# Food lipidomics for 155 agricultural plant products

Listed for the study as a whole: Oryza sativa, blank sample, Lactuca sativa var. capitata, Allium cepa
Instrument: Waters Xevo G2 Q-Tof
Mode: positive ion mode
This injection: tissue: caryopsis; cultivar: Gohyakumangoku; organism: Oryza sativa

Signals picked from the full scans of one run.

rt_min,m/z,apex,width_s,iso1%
3.10,187.100,7.9e2,7,-
3.10,117.091,6.4e2,2,-
3.10,223.135,6.0e2,6,-
3.11,193.119,1.0e3,5,-
3.11,119.088,8.9e2,5,-
3.12,227.201,6.7e2,10,-
3.12,281.243,6.5e2,4,-
3.12,241.143,6.2e2,6,-
3.13,660.542,6.4e2,3,-
3.13,262.163,6.3e2,6,-
3.14,449.330,8.8e2,5,-
3.14,260.147,8.5e2,7,-
3.15,139.050,1.3e3,3,-
3.15,141.091,8.1e2,40,-
3.15,199.168,7.2e2,10,-
3.15,185.119,6.7e2,3,-
3.16,251.187,1.4e3,8,-
3.16,211.097,8.6e2,12,-
3.16,193.144,7.9e2,7,-
3.16,195.138,7.4e2,11,-
3.17,119.092,6.5e2,8,-
3.18,325.309,1.6e3,3,-
3.18,274.166,1.0e3,13,-
3.18,255.122,9.1e2,5,-
3.18,256.227,7.1e2,5,-
3.18,197.154,6.4e2,3,-
3.18,114.092,6.3e2,5,-
3.18,269.172,5.9e2,9,-
3.19,450.349,1.6e3,4,-
3.19,205.086,1.4e3,8,-
3.19,524.396,1.1e3,5,-
3.19,819.517,8.2e2,4,75
3.19,157.088,7.4e2,4,-
3.19,205.124,5.9e2,4,-
3.20,478.356,1.2e3,5,-
3.20,260.146,1.0e3,6,-
3.20,445.368,8.5e2,3,-
3.20,394.291,6.7e2,7,-
3.20,246.172,6.1e2,9,-
3.20,179.109,5.9e2,6,-
